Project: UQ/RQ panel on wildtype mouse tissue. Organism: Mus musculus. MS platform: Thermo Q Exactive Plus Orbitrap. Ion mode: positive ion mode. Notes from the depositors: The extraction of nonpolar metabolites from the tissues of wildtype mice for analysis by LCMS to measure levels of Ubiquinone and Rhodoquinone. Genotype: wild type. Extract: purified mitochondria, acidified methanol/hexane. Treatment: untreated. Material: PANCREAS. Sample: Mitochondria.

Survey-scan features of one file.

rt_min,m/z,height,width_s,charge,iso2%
0.47,865.641,4.1e4,2,-,-
0.47,644.497,3.6e4,2,-,-
0.47,770.575,1.0e5,6,-,-
0.47,798.596,9.1e4,2,-,-
0.47,762.709,8.5e4,1,1,-
0.47,884.745,5.2e4,4,-,-
0.47,880.508,4.7e4,2,-,-
0.47,821.584,4.7e4,4,-,-
0.47,898.728,4.4e4,3,-,-
0.47,924.739,3.7e4,2,-,-
0.47,831.562,3.2e4,3,-,-
0.47,606.872,3.2e4,4,-,-
0.48,820.592,1.1e5,3,-,-
0.48,760.292,9.2e4,4,1,-
0.48,860.621,7.9e4,2,1,68
0.48,719.569,7.7e4,4,-,-
0.48,734.841,7.5e4,4,-,-
0.48,819.591,6.1e4,2,-,-
0.48,762.885,6.0e4,3,-,-
0.48,620.437,5.2e4,4,-,-
0.48,872.716,4.2e4,2,-,-
0.48,708.495,4.1e4,3,-,-
0.48,922.721,4.1e4,4,-,-
0.48,642.517,3.5e4,1,-,-
0.48,631.557,3.2e4,4,-,-
0.48,696.440,3.1e4,2,-,-
0.48,824.610,7.4e4,2,1,-
0.48,745.586,6.3e4,3,-,-
0.48,634.451,5.8e4,3,-,-
0.48,707.545,5.5e4,4,-,-
0.48,761.815,5.1e4,3,-,-
0.48,827.569,4.9e4,5,-,-
0.48,722.569,4.4e4,4,-,-
0.48,672.524,4.3e4,2,-,-
0.48,858.727,4.3e4,3,1,-
0.48,678.476,4.1e4,3,-,-
0.48,976.773,3.7e4,3,-,-
0.48,608.384,8.5e4,2,1,-
0.48,864.638,6.9e4,1,-,-
0.48,652.413,5.9e4,1,-,-
0.48,907.591,5.2e4,2,-,-
0.48,800.609,4.7e4,2,-,-
0.48,801.677,4.1e4,1,-,-
0.48,648.381,3.9e4,1,-,-
0.48,805.582,6.4e4,11,-,-
0.48,822.599,6.3e4,2,1,-
0.48,795.581,5.7e4,5,-,-
0.49,892.473,4.3e4,2,-,-
0.49,750.563,3.5e4,1,-,-
0.49,604.349,3.2e4,1,-,-
0.49,878.538,5.1e4,2,-,-
0.49,912.583,4.6e4,5,-,-
0.49,886.551,8.0e4,4,-,-
0.49,798.575,8.2e4,2,-,-
0.49,929.575,4.4e4,6,-,-
0.49,799.563,3.2e4,3,-,-
0.50,890.436,1.0e5,2,-,-
0.50,864.542,3.7e4,1,-,-
0.50,848.559,3.5e4,3,-,-
0.50,918.540,3.1e4,1,-,-
0.50,816.569,6.0e4,3,1,-
0.50,830.574,3.8e4,1,-,-
0.50,883.520,3.5e4,3,-,-
0.50,814.544,8.9e4,4,-,-
0.50,863.537,6.4e4,4,-,-
0.50,819.602,5.8e4,2,-,-
0.50,703.550,4.8e4,3,-,-
0.50,890.598,3.4e4,2,-,-
0.50,879.528,3.2e4,2,-,-
0.50,852.524,3.1e4,1,-,-
0.50,844.554,3.3e4,1,-,-
0.51,720.293,7.2e4,1,1,-
0.51,753.250,7.1e4,1,1,-
0.51,715.305,6.0e4,1,-,-
0.51,994.663,5.3e4,1,1,-
0.51,861.524,5.1e4,1,-,-
0.51,968.675,8.1e4,1,1,42
0.52,878.562,4.2e4,1,-,-
0.52,770.570,6.0e4,1,-,-
0.52,601.513,3.6e4,12,-,-
0.52,745.580,3.4e4,2,-,-
0.53,850.562,5.8e4,3,-,-
0.53,928.610,5.8e4,2,-,-
0.53,878.541,4.9e4,1,-,-
0.53,830.556,3.4e4,2,-,-
0.53,861.502,6.1e4,2,-,-
0.53,892.478,3.2e4,1,-,-
0.53,907.616,5.5e4,1,-,-
0.57,814.532,8.5e4,1,-,-
0.58,880.493,9.0e4,11,-,-
0.58,907.523,5.2e4,4,-,-
0.59,931.517,5.8e4,8,-,-
0.60,908.509,3.2e4,4,-,-
0.60,882.501,5.1e4,4,-,-
0.60,929.505,3.7e4,3,-,-
0.60,958.527,3.3e4,14,-,-
0.60,864.554,3.3e4,7,-,-
0.61,814.542,1.0e5,72,1,-
0.61,891.448,7.8e4,11,-,-
0.61,850.564,5.7e4,5,-,-
